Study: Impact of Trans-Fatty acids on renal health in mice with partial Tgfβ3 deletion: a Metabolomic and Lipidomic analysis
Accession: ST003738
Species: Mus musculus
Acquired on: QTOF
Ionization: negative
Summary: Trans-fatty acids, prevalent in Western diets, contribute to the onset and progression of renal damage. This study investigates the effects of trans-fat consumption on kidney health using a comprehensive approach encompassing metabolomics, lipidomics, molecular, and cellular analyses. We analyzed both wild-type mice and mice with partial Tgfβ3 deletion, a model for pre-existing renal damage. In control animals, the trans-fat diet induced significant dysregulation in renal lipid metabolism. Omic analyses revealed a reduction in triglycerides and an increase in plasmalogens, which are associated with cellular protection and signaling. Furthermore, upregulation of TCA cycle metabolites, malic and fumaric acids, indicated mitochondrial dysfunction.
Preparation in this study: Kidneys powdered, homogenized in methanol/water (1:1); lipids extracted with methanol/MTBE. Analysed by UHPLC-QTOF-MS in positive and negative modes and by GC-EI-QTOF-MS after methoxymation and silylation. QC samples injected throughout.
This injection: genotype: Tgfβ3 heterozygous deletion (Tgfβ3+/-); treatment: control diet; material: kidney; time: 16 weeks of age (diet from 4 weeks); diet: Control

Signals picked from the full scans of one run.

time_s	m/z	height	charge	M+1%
1065	166.866	1.0e3	-	-
1066	882.619	3.4e3	-	-
1066	755.505	2.2e3	1	43
1066	898.631	8.8e2	-	-
1067	786.447	1.5e3	-	-
1067	974.933	9.0e2	-	-
1067	128.933	8.9e2	-	-
1068	681.578	3.0e3	-	-
1069	772.541	2.8e3	-	-
1069	796.478	1.6e3	-	-
1069	777.547	1.2e3	-	-
1069	846.558	1.2e3	1	58
1069	1024.933	9.7e2	-	-
1069	788.441	9.1e2	-	-
1070	758.591	2.6e3	1	59
1070	682.578	2.6e3	1	44
1070	689.536	2.5e3	1	51
1070	644.598	1.8e3	1	56
1070	777.511	1.7e3	1	53
1070	320.887	1.1e3	-	-
1070	1074.926	1.0e3	-	-
1071	679.507	2.3e3	1	44
1071	743.455	1.8e3	1	72
1071	772.459	1.6e3	-	-
1071	753.507	1.3e3	1	55
1071	121.030	1.1e3	-	-
1071	57.951	8.7e2	-	-
1072	1030.933	2.3e3	-	-
1072	848.510	1.1e3	-	-
1072	857.511	8.6e2	-	-
1073	956.610	1.9e3	-	-
1073	922.658	1.2e3	-	-
1074	878.512	1.1e3	-	-
1074	228.991	8.9e2	-	-
1074	394.975	8.7e2	-	-
1075	1050.939	1.1e3	-	-
1075	150.010	1.0e3	-	-
1076	957.614	1.4e3	-	-
1077	846.628	9.7e2	-	-
1077	806.371	8.9e2	-	-
1078	836.574	2.6e3	-	-
1078	859.626	2.5e3	1	37
1078	792.610	2.5e3	-	-
1078	781.953	9.8e2	-	-
1079	780.584	1.8e3	1	48
1079	754.575	1.6e3	1	56
1079	842.671	1.5e3	-	-
1079	209.928	9.8e2	-	-
1080	1051.151	2.6e3	-	-
1080	911.648	1.5e3	1	52
1080	942.685	1.0e3	-	-
1081	864.684	1.1e3	-	-
1081	828.694	9.3e2	-	-
1082	883.625	2.1e3	-	-
1082	773.587	9.1e2	-	-
1083	1086.726	1.2e3	1	79
1083	866.626	1.1e3	-	-
1083	755.077	9.3e2	-	-
1084	176.951	1.1e3	-	-
1085	264.965	2.7e3	-	-
1085	863.684	1.9e3	-	-
1085	793.614	1.4e3	-	-
1087	1070.702	2.0e3	1	84
1087	772.584	1.7e3	-	-
1087	225.007	1.1e3	-	-
1088	771.638	1.8e3	1	59
1088	821.629	1.5e3	1	64
1088	972.734	9.0e2	-	-
1088	1103.606	9.0e2	-	-
1088	840.568	8.6e2	-	-
1089	1040.123	2.0e3	-	-
1089	1035.620	1.9e3	1	51
1089	961.616	1.2e3	-	-
1089	105.014	1.1e3	-	-
1089	460.001	1.0e3	-	-
1090	976.585	1.5e3	1	89
1090	148.901	1.1e3	-	-
1090	243.889	9.0e2	-	-
1090	217.861	8.6e2	-	-
1091	837.558	1.8e3	-	-
1091	962.609	1.2e3	-	-
1093	872.682	2.3e3	1	65
1093	884.632	1.6e3	-	-
1093	1053.148	1.6e3	-	-
1093	160.976	1.2e3	-	-
1093	533.021	1.2e3	-	-
1093	878.596	9.6e2	-	-
1094	826.678	1.4e3	-	-
1095	829.096	8.7e2	-	-
1096	776.429	1.2e3	-	-
1096	1026.128	1.1e3	-	-
1096	1028.124	9.2e2	-	-
1097	241.058	1.2e3	-	-
1097	766.401	1.1e3	-	-
1097	668.576	1.0e3	-	-
1098	255.010	1.1e3	-	-
1098	1022.182	9.1e2	-	-
1098	362.941	8.7e2	-	-
1098	830.093	8.6e2	-	-
1099	110.979	1.6e3	-	-
1099	310.963	1.3e3	-	-
1099	767.493	1.0e3	-	-
1099	695.594	8.8e2	-	-
1100	777.522	1.4e3	-	-
1102	807.519	1.7e3	-	-
1102	681.057	1.1e3	-	-
1102	817.418	9.9e2	-	-
1103	818.415	1.5e3	-	-
1103	781.521	1.2e3	-	-
1104	826.444	2.4e3	1	51
1104	910.646	1.1e3	-	-
1104	782.510	9.0e2	-	-
1105	757.495	1.6e3	-	-
1105	836.473	1.3e3	1	58
1105	728.639	9.8e2	-	-
1106	656.575	3.5e3	1	49
1106	748.539	2.0e3	1	60
1106	698.630	1.5e3	1	52
1107	734.591	1.6e3	1	48
1107	128.933	1.0e3	-	-
1107	861.675	9.2e2	-	-
1108	974.619	2.5e3	1	69
1108	620.598	1.5e3	-	-
1108	181.926	9.1e2	-	-
1108	250.145	9.1e2	-	-
1109	166.866	1.2e3	-	-
1109	745.467	9.8e2	-	-
1110	499.970	8.7e2	-	-
1111	839.564	2.0e3	1	41
1111	754.657	8.8e2	-	-
1112	837.580	1.1e3	-	-
1112	1051.943	1.1e3	-	-
1112	252.996	9.2e2	-	-
1112	117.931	9.2e2	-	-
1112	744.047	9.1e2	1	66
1113	837.548	1.4e3	-	-
1113	97.932	9.8e2	-	-
1113	145.896	9.0e2	-	-
1114	338.985	3.3e3	-	-
1114	262.859	9.1e2	-	-
1114	1044.118	8.8e2	-	-
1114	217.862	8.6e2	-	-
1116	258.918	8.6e2	-	-
1117	160.842	9.4e2	-	-
1117	255.942	8.8e2	-	-
1119	110.982	1.0e3	-	-
1119	449.971	9.8e2	-	-
1121	924.672	1.9e3	-	-
1121	847.649	1.6e3	1	85
1121	810.683	1.1e3	1	66
1122	760.606	2.6e3	1	51
1122	647.617	1.0e3	-	-
1122	762.587	9.9e2	-	-
1122	859.525	9.8e2	-	-
1123	776.555	2.4e3	1	50
1123	295.991	9.4e2	-	-
1123	902.646	9.2e2	-	-
1123	818.066	8.9e2	-	-
1124	771.481	1.2e3	-	-
1124	837.563	1.1e3	-	-
1124	793.613	8.6e2	-	-
1125	812.473	8.6e2	-	-
1126	792.416	1.4e3	-	-
1126	181.926	9.5e2	-	-
1126	713.594	9.1e2	-	-
1127	794.414	1.0e3	-	-
1127	176.951	8.6e2	-	-
1128	802.445	1.5e3	-	-
1128	797.653	1.5e3	-	-
1128	1110.175	1.1e3	-	-
1128	1053.694	1.0e3	-	-
1128	61.989	1.0e3	-	-
1128	499.970	9.2e2	-	-
1129	915.628	8.6e2	-	-
1130	822.603	1.1e3	-	-
1130	987.631	1.1e3	-	-
1131	1112.171	1.1e3	-	-
1131	861.685	1.0e3	-	-
1132	459.002	1.6e3	-	-
1132	1002.598	1.5e3	-	-
1133	1125.170	1.9e3	-	-
1133	668.620	1.7e3	1	66
1133	1052.690	1.1e3	-	-
1133	256.935	1.0e3	-	-
1134	861.675	9.4e2	-	-
1134	209.928	9.3e2	-	-
1135	958.625	1.2e3	1	66
1135	988.625	1.2e3	-	-
1135	160.976	1.1e3	-	-
1136	534.020	8.8e2	-	-
1137	1129.622	1.1e3	1	58
1137	173.871	9.2e2	-	-
1138	1061.636	1.8e3	1	62
1138	1003.602	1.2e3	1	55
1140	773.478	1.1e3	1	60
1140	772.485	9.4e2	-	-
1141	532.019	2.4e3	-	-
1143	771.481	1.8e3	-	-
1144	762.588	1.3e3	1	58
1144	859.524	1.2e3	-	-
1144	860.539	1.0e3	-	-
1144	861.688	9.0e2	-	-
1147	175.961	9.1e2	-	-
1147	756.591	8.8e2	-	-
1148	856.663	1.1e3	-	-
1148	848.674	9.4e2	-	-
1149	779.543	2.0e3	1	57
1149	765.623	1.2e3	-	-
1149	697.609	1.0e3	-	-
1149	981.648	9.5e2	-	-
1150	521.992	1.4e3	-	-
1150	670.591	1.2e3	-	-
1151	769.507	1.5e3	-	-
1151	860.637	1.2e3	-	-
1151	766.542	9.7e2	-	-
1152	293.987	1.5e3	-	-
1152	738.660	9.7e2	-	-
1153	131.951	8.9e2	-	-
1154	534.019	9.2e2	-	-
1155	173.871	1.1e3	-	-
1156	1097.198	9.9e2	-	-
1157	913.662	2.6e3	1	56
1157	1114.145	1.7e3	1	83
1157	329.029	1.2e3	-	-
1157	1100.146	1.1e3	-	-
1157	250.145	9.1e2	-	-
1157	920.649	9.0e2	-	-
1161	1101.146	1.2e3	-	-
1161	1104.134	9.2e2	-	-
1161	181.926	8.9e2	-	-
1162	447.975	1.7e3	-	-
1162	607.039	1.4e3	-	-
1162	1118.138	1.0e3	-	-
1163	1124.169	2.0e3	-	-
1163	256.935	1.1e3	-	-
1163	1098.191	9.1e2	-	-
1163	879.708	9.0e2	-	-
1163	258.982	8.9e2	-	-
1164	299.935	2.3e3	-	-
1165	836.560	1.3e3	-	-
1165	166.994	1.0e3	-	-
1165	175.962	9.9e2	-	-
1166	375.951	2.3e3	-	-
1166	523.988	9.1e2	-	-
1168	1102.143	1.4e3	1	76
1169	254.936	2.4e3	-	-
1169	328.956	2.2e3	-	-
1169	1096.197	9.4e2	-	-
1169	746.044	8.6e2	-	-
1170	162.839	1.2e3	-	-
1170	670.029	1.0e3	-	-
1171	1116.140	1.7e3	1	86
1171	142.897	1.0e3	-	-
1172	449.971	1.1e3	-	-
1172	301.932	9.7e2	-	-
1173	1127.168	1.4e3	-	-
1173	860.637	9.3e2	-	-
1173	848.685	8.9e2	-	-
1174	355.029	2.3e3	-	-
1174	606.039	2.1e3	-	-
1174	460.001	9.9e2	-	-
1174	122.932	9.0e2	-	-
1175	211.917	9.4e2	-	-
1175	131.951	9.2e2	-	-
1175	209.928	9.1e2	-	-
1176	474.978	9.6e2	-	-
1177	161.894	8.9e2	-	-
1178	794.431	2.2e3	1	42
1178	804.461	2.1e3	1	56
1178	508.876	8.7e2	-	-
1181	814.490	1.1e3	1	63
1182	706.635	1.4e3	-	-
1182	836.560	1.1e3	-	-
1182	1128.166	9.4e2	-	-
1182	806.462	8.9e2	-	-
1183	871.690	1.5e3	1	61
1185	250.145	8.6e2	-	-
1187	254.986	8.7e2	-	-
1188	648.630	3.0e3	1	52
1189	776.572	3.2e3	1	51
1189	764.601	9.7e2	1	68
1190	773.497	1.6e3	1	68
1190	861.541	1.4e3	-	-
1190	726.661	8.7e2	-	-
1191	762.622	2.5e3	1	52
1191	1126.168	1.7e3	-	-
1191	780.578	1.6e3	1	59
1192	339.988	1.4e3	-	-
1192	791.557	1.2e3	-	-
1194	989.646	1.1e3	-	-
1195	163.924	1.1e3	-	-
1195	1057.634	8.5e2	-	-
1196	849.662	1.4e3	-	-
1196	1111.176	1.0e3	-	-
1196	1131.638	8.9e2	-	-
1197	996.668	2.1e3	1	58
1197	799.670	1.3e3	1	67
1197	990.641	1.2e3	1	62
1198	1063.651	1.8e3	-	-
1199	862.700	2.5e3	-	-
1199	1004.614	1.4e3	1	87
1199	68.996	1.1e3	-	-
1199	1171.215	9.0e2	-	-
1200	250.145	9.6e2	-	-
1201	1175.164	1.2e3	-	-
1201	624.966	1.0e3	-	-
1202	1185.194	1.0e3	-	-
1203	911.657	9.3e2	-	-
1206	175.960	1.0e3	-	-
1207	145.897	9.4e2	-	-
1208	1186.189	1.1e3	-	-
1210	1064.655	1.1e3	-	-
1211	295.991	9.6e2	-	-
1211	301.932	8.9e2	-	-
1211	1178.154	8.8e2	-	-
1211	188.948	8.7e2	-	-
1212	697.654	1.2e3	-	-
1212	365.889	8.9e2	-	-
1213	144.959	9.4e2	-	-
1217	370.003	1.5e3	-	-
1218	918.670	2.4e3	1	68
1219	1190.160	1.4e3	-	-
1221	235.943	3.2e3	-	-
1222	180.916	1.2e3	-	-
1223	180.900	1.3e3	-	-
1223	129.867	9.0e2	-	-
1224	740.677	1.3e3	1	61
1226	708.651	1.7e3	1	47
1226	1199.188	1.5e3	-	-
1226	319.890	9.4e2	-	-
1229	268.983	1.1e3	-	-
1229	115.991	1.0e3	-	-
1229	181.992	9.8e2	-	-
1229	340.986	9.0e2	-	-
1232	778.955	9.2e2	-	-
1232	654.981	9.0e2	-	-
1233	160.842	1.3e3	-	-
1233	560.978	9.8e2	-	-
1234	1176.161	1.3e3	-	-
1234	1189.163	1.2e3	-	-
1236	596.007	1.2e3	-	-
1236	128.933	8.6e2	-	-
1237	152.900	1.0e3	-	-
1237	1177.160	1.0e3	-	-
1238	296.990	9.5e2	-	-
1239	180.916	1.3e3	-	-
1240	1188.166	1.4e3	-	-
1240	1201.186	1.1e3	-	-
1240	241.057	9.0e2	-	-
1241	1174.166	1.3e3	-	-
1241	148.954	1.0e3	-	-
1241	1090.937	9.7e2	-	-
1241	1115.988	9.4e2	-	-
1242	160.976	1.6e3	-	-
1242	175.962	1.3e3	-	-
1242	1191.158	1.1e3	-	-
1243	1172.210	8.9e2	-	-
1244	144.943	9.2e2	-	-
1245	374.955	1.6e3	-	-
1246	94.918	1.0e3	-	-
1249	177.957	1.2e3	-	-
1249	180.900	1.2e3	-	-
1250	122.932	9.9e2	-	-
1250	165.938	9.7e2	-	-
1250	397.227	9.6e2	-	-
1251	784.704	8.8e2	-	-
1253	160.976	1.8e3	-	-
1253	131.995	9.9e2	-	-
1255	722.666	1.4e3	-	-
1256	116.986	1.1e3	-	-
1256	145.896	1.1e3	-	-
1256	188.948	8.5e2	-	-
1257	180.911	1.5e3	-	-
1257	250.145	9.7e2	-	-
1258	1198.188	1.5e3	-	-
1258	1184.193	1.0e3	-	-
1258	656.884	9.9e2	-	-
1259	70.999	1.0e3	-	-
1259	178.953	9.1e2	-	-
1260	204.956	1.0e3	-	-
1260	255.009	9.1e2	-	-
1260	158.939	9.1e2	-	-
1261	538.965	8.6e2	-	-
1262	93.035	1.1e3	-	-
1262	114.949	9.7e2	-	-
1262	462.878	9.6e2	-	-
1264	397.227	9.7e2	-	-
1264	202.939	8.6e2	-	-
1264	456.862	8.5e2	-	-
1265	253.919	1.8e3	-	-
1265	1200.187	1.5e3	-	-
1265	180.899	1.4e3	-	-
1265	148.955	1.1e3	-	-
1265	306.917	1.1e3	-	-
1265	94.920	9.7e2	-	-
1266	522.967	1.2e3	-	-
1266	268.981	1.0e3	-	-
1266	297.900	9.1e2	-	-
1267	176.909	9.5e2	-	-
1268	1024.939	9.3e2	-	-
